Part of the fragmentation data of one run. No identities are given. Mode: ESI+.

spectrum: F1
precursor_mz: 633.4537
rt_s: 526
mz: [117.0950, 175.1601, 213.9772, 219.0612, 229.1227, 233.1655, 294.1276, 301.2351, 322.0099, 329.1928, 335.2001, 373.0882, 393.0047, 393.1906, 417.1378, 417.1868, 422.3105, 486.3538, 508.3275, 543.6254, 558.2640, 577.4130, 593.0330, 596.0970, 607.4427, 617.0513, 631.5198, 631.8608]
intensity: [91, 63, 78, 55, 78, 62, 47, 44, 67, 100, 53, 69, 43, 92, 45, 51, 77, 58, 61, 44, 47, 82, 47, 60, 62, 50, 41, 62]

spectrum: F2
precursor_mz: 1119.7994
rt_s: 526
mz: [83.0587, 117.0878, 159.1340, 173.1521, 174.1567, 228.1160, 231.1990, 233.1725, 247.1946, 249.1997, 289.2448, 347.2809, 430.6992, 465.3900, 561.5182, 582.9025, 589.5414, 614.8518, 639.4718, 649.2883, 664.4356, 695.5277, 872.6384, 990.7117, 1018.6030, 1033.7457, 1116.7742, 1117.8248]
intensity: [27, 24, 23, 100, 61, 16, 56, 23, 21, 25, 65, 24, 26, 22, 19, 24, 19, 28, 32, 18, 37, 19, 20, 24, 18, 23, 21, 19]

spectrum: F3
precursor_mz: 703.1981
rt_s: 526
mz: [84.0434, 149.0358, 228.1295, 276.2374, 281.0496, 282.0370, 283.2573, 294.2114, 308.3307, 317.0811, 324.9965, 327.2134, 355.0767, 371.1034, 372.1030, 436.3065, 445.1289, 447.1327, 463.3344, 524.6561, 606.3865, 661.4434, 681.4510, 699.4779, 699.7582, 700.4858, 700.9566, 701.5105]
intensity: [39, 42, 99, 31, 49, 40, 33, 41, 34, 32, 32, 31, 47, 100, 69, 32, 77, 40, 29, 33, 35, 35, 34, 37, 42, 37, 30, 79]

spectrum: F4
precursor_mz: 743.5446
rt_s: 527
mz: [80.9448, 82.9423, 99.0827, 101.0909, 102.0991, 105.0684, 134.0902, 163.1086, 172.0346, 175.1307, 177.1337, 208.8925, 250.1731, 255.0000, 261.2178, 263.2248, 309.2038, 319.2686, 330.2389, 349.2896, 430.0949, 493.3722, 513.4058, 591.3824, 603.5322, 617.2886, 702.9640, 741.5794]
intensity: [24, 24, 39, 21, 23, 22, 24, 52, 23, 37, 42, 24, 27, 30, 100, 26, 28, 36, 36, 44, 22, 21, 21, 24, 24, 22, 21, 31]

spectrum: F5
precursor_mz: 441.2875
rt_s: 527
mz: [147.0018, 180.9198, 198.8585, 219.1200, 219.2280, 265.1984, 299.2746, 305.2096, 379.3436, 423.3421, 424.3713, 439.3030]
intensity: [100, 82, 50, 94, 24, 76, 33, 62, 39, 61, 36, 62]

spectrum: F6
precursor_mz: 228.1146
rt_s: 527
mz: [141.9335, 200.9645, 211.1232]
intensity: [40, 100, 67]

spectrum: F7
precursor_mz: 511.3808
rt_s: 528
mz: [168.9736, 228.1181, 239.2328, 242.8172, 244.2312, 255.2483, 272.2519, 282.2785, 283.2774, 300.2747, 310.3223, 318.7983, 341.1775, 347.0783, 353.2758, 367.2748, 383.1384, 397.7911, 453.2401, 455.4553, 466.7654, 492.3771, 503.3010, 508.5529, 508.5918, 508.6718, 509.3448, 509.5848]
intensity: [33, 34, 37, 24, 23, 28, 43, 73, 29, 21, 30, 14, 34, 20, 49, 36, 35, 29, 34, 28, 19, 25, 32, 32, 100, 17, 45, 55]

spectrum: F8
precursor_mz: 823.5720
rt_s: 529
mz: [133.0816, 173.1254, 197.1158, 198.1209, 201.1647, 203.7863, 228.1192, 261.1664, 264.2689, 269.2433, 445.3283, 498.3913, 513.3508, 541.3693, 551.3388, 604.4107, 609.3191, 621.4152, 659.5281, 661.4347, 672.4032, 712.8938, 762.4788, 809.5302, 817.9973, 820.6406, 821.4996, 821.5968]
intensity: [44, 44, 65, 68, 54, 47, 43, 41, 69, 48, 41, 51, 43, 42, 60, 51, 49, 66, 45, 49, 55, 46, 57, 57, 62, 100, 41, 88]

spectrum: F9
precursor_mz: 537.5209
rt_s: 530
mz: [281.2961, 282.2789, 283.2808, 284.2902, 299.3038, 300.3105, 310.3112]
intensity: [13, 100, 15, 3, 17, 9, 3]

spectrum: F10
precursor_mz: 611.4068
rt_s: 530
mz: [101.0927, 115.1113, 117.0933, 147.0625, 173.1568, 214.1525, 217.1071, 231.1888, 243.1708, 291.2428, 301.7143, 301.9618, 407.2595, 430.2848, 441.3073, 457.3274, 469.2793, 521.9150, 594.3312, 608.1011, 608.6932, 608.9044, 608.9480, 609.4408, 609.5031]
intensity: [42, 80, 25, 34, 100, 27, 26, 39, 33, 25, 38, 28, 31, 40, 67, 33, 34, 45, 26, 30, 29, 33, 84, 33, 32]

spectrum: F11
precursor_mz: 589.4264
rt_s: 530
mz: [97.0880, 99.0785, 101.0933, 115.0794, 115.1097, 116.1198, 117.0901, 118.0962, 143.9093, 173.1541, 174.1532, 175.1331, 176.1384, 177.1195, 177.1395, 227.0510, 227.1970, 231.2005, 231.2696, 233.1769, 289.2336, 291.2201, 349.2571, 351.2687, 541.4117, 578.4094, 587.5414, 589.4317]
intensity: [4, 10, 6, 5, 62, 4, 100, 6, 6, 39, 6, 62, 16, 6, 5, 4, 4, 6, 6, 36, 4, 16, 12, 4, 5, 5, 21, 9]

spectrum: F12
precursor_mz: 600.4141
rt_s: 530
mz: [81.0323, 101.0950, 115.1109, 116.1132, 117.0903, 173.1535, 174.1562, 175.1346, 185.1322, 186.1337, 214.1532, 231.1936, 233.1749, 243.1785, 255.1572, 272.1958, 289.2398, 291.2191, 301.7176, 311.2215, 347.2791, 369.2604, 371.2423, 429.2727, 445.3128, 485.3391, 487.3165, 561.3992]
intensity: [7, 6, 58, 9, 34, 100, 10, 11, 25, 6, 17, 41, 27, 19, 9, 11, 11, 7, 9, 11, 11, 6, 18, 13, 10, 6, 8, 7]

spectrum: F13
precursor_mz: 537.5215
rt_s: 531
mz: [281.2948, 282.2785, 283.2834, 299.3047, 300.3096, 318.7943, 489.8044]
intensity: [24, 100, 16, 23, 7, 2, 3]

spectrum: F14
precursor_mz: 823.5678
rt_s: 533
mz: [101.0998, 177.1485, 179.0772, 228.1188, 231.1613, 233.9979, 261.2188, 271.1450, 456.9830, 496.1145, 547.3451, 603.4078, 611.9222, 612.9114, 616.8044, 625.4995, 642.7635, 673.8991, 680.4865, 737.4861, 738.4814, 760.9886, 803.5912, 819.6154, 820.5538, 820.6306, 820.7475, 821.5809]
intensity: [19, 17, 17, 21, 22, 21, 23, 23, 22, 21, 18, 24, 19, 23, 29, 20, 21, 21, 19, 21, 20, 18, 17, 20, 24, 42, 19, 100]

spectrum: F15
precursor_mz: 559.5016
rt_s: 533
mz: [115.1092, 127.1143, 137.1153, 169.1230, 252.8767, 284.8127, 358.9084, 374.1921, 412.1931, 434.1089, 493.2646, 515.8594, 517.3937, 520.4556, 534.3422, 539.4347, 557.4275]
intensity: [100, 89, 54, 90, 46, 52, 46, 69, 42, 28, 11, 66, 51, 38, 34, 56, 43]

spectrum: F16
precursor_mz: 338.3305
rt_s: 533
mz: [81.0685, 125.1279, 228.2263, 249.1462, 256.2465, 258.0728, 268.2651, 321.3300]
intensity: [89, 39, 83, 66, 54, 18, 98, 100]

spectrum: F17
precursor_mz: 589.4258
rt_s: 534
mz: [99.0789, 101.0947, 115.0753, 115.1119, 116.1167, 117.0910, 118.0950, 159.1405, 173.1188, 173.1531, 174.1569, 175.1328, 175.1661, 176.1365, 231.1579, 231.1927, 232.1851, 233.1750, 234.1757, 251.1822, 273.2078, 291.2149, 293.2294, 349.2553, 367.2699, 407.2998, 465.3482, 587.5411]
intensity: [9, 11, 11, 60, 8, 100, 9, 4, 4, 79, 6, 78, 5, 10, 5, 9, 3, 49, 8, 4, 4, 23, 3, 8, 7, 6, 4, 5]

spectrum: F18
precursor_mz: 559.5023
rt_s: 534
mz: [132.1075, 144.1077, 179.1068, 226.1092, 228.1159, 229.1223, 271.2642, 277.0320, 327.2019, 369.1700, 393.0329, 404.7126, 503.2533, 513.8422, 518.3193, 522.3498, 522.4370, 525.5496, 557.2602]
intensity: [61, 71, 48, 68, 64, 85, 100, 70, 90, 59, 41, 89, 57, 42, 72, 70, 50, 13, 56]

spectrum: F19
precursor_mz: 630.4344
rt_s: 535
mz: [115.1093, 173.1519, 174.1591, 193.1259, 213.1442, 227.0410, 227.1997, 228.1171, 233.1702, 234.1748, 255.1283, 272.1976, 289.2363, 290.7275, 291.1994, 291.2219, 301.2161, 330.2377, 333.1799, 343.2496, 347.2082, 371.1119, 373.0913, 462.0091, 464.3037, 505.7938, 603.4083, 622.4161]
intensity: [29, 100, 44, 22, 27, 22, 22, 30, 22, 33, 21, 23, 20, 32, 20, 23, 23, 25, 22, 24, 28, 32, 22, 22, 21, 20, 28, 24]

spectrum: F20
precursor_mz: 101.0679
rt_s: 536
mz: [100.0511, 101.0720, 101.0909, 101.1065]
intensity: [12, 100, 20, 16]

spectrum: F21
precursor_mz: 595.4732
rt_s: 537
mz: [76.0797, 115.1105, 123.1121, 139.0417, 149.0449, 173.1540, 204.9032, 231.1971, 232.2023, 247.0067, 251.1927, 255.2263, 281.0508, 289.2325, 290.2357, 309.2474, 310.3047, 311.3044, 355.2295, 356.0766, 365.2791, 372.1003, 405.3157, 427.3026, 433.3056, 549.8904, 593.4001, 593.6816]
intensity: [15, 73, 17, 18, 20, 100, 18, 36, 15, 19, 17, 13, 14, 20, 13, 20, 13, 13, 17, 27, 16, 20, 36, 17, 13, 21, 20, 15]

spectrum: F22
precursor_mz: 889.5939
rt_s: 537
mz: [99.0748, 111.0660, 192.1424, 227.2030, 231.1956, 275.2383, 302.0050, 368.7438, 407.1170, 423.2196, 425.0121, 434.3095, 491.4061, 521.2810, 559.3717, 611.9221, 645.4120, 674.6303, 689.4473, 718.5915, 718.6515, 722.3170, 756.5458, 806.5920, 806.9176, 816.5804, 885.7866, 886.6792]
intensity: [43, 44, 62, 87, 100, 47, 37, 41, 39, 47, 46, 36, 44, 44, 51, 55, 42, 43, 58, 48, 44, 63, 43, 51, 70, 68, 41, 63]

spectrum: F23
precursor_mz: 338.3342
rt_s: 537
mz: [97.0980, 111.1263, 114.0891, 123.1382, 137.1271, 163.1621, 165.1717, 185.1078, 185.1974, 194.1993, 208.9692, 219.2096, 322.2377]
intensity: [90, 66, 68, 20, 65, 47, 88, 31, 22, 100, 48, 44, 27]

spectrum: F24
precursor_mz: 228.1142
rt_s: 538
mz: [116.9491, 171.0706, 177.9504, 182.0744, 182.9618, 199.9788, 200.9684, 210.0877, 228.1177]
intensity: [8, 9, 5, 5, 6, 8, 14, 6, 100]

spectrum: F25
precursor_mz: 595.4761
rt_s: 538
mz: [115.1095, 116.0759, 117.0898, 169.1909, 173.1527, 175.0889, 226.0419, 228.1097, 228.1340, 289.2352, 298.8072, 357.0776, 369.7744, 413.9106, 425.1662, 436.9110, 463.3625, 512.2773, 516.8365, 533.4896, 536.4766, 553.4279, 570.2008, 573.3946, 577.3622, 580.6878, 593.2557, 593.4324]
intensity: [45, 54, 45, 54, 100, 63, 38, 53, 68, 39, 55, 48, 55, 38, 57, 47, 52, 61, 39, 34, 46, 34, 36, 51, 37, 40, 32, 43]

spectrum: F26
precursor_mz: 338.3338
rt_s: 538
mz: [81.0689, 95.0845, 100.0748, 111.0795, 145.9023, 167.1450, 183.0660, 198.1919, 205.1960, 212.0813, 259.0945, 303.3018, 304.1311, 321.3156, 322.3252, 336.2529]
intensity: [58, 97, 55, 49, 47, 71, 41, 47, 63, 60, 48, 100, 53, 70, 80, 45]

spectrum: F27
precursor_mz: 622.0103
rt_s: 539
mz: [115.1135, 117.0879, 159.1351, 173.1530, 174.1646, 175.1364, 201.9700, 216.0703, 224.9110, 226.9111, 228.1199, 245.9358, 261.8180, 284.8125, 289.2092, 291.9486, 306.9532, 329.9442, 332.9228, 349.2539, 497.3242, 540.0034, 541.0133, 584.8707, 619.3517, 619.4196, 619.4578, 619.5206]
intensity: [62, 67, 38, 86, 40, 67, 36, 42, 38, 28, 100, 28, 39, 31, 31, 42, 23, 46, 25, 38, 25, 43, 27, 25, 31, 30, 76, 30]

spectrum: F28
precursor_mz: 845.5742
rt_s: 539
mz: [213.1610, 216.9073, 227.2017, 228.2042, 230.1216, 257.2430, 270.1146, 291.2206, 374.2008, 434.6750, 474.9367, 483.3524, 490.7595, 526.8672, 549.3212, 639.3257, 640.7908, 646.4050, 648.4246, 688.4345, 765.7928, 802.6174, 808.0075, 815.5510, 815.5908, 842.4636, 842.6811, 843.6094]
intensity: [57, 53, 73, 97, 98, 49, 52, 50, 72, 49, 73, 47, 64, 69, 47, 56, 64, 77, 70, 62, 53, 52, 100, 48, 66, 86, 55, 58]

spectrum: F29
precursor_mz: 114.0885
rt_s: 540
mz: [114.0320, 114.0927, 114.2466]
intensity: [15, 100, 3]

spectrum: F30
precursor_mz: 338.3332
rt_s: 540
mz: [85.1067, 103.0753, 152.1037, 162.9011, 177.1664, 224.0317, 291.9070, 295.1615, 297.3061, 321.3152]
intensity: [73, 73, 100, 9, 53, 34, 41, 64, 48, 68]

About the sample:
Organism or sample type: Homo sapiens
Acquired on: maXis
Study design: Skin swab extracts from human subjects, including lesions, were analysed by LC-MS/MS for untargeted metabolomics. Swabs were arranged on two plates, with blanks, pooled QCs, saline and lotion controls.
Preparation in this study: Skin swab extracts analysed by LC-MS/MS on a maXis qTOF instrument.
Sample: material: skin swab extract
Title: skin swabs
MassIVE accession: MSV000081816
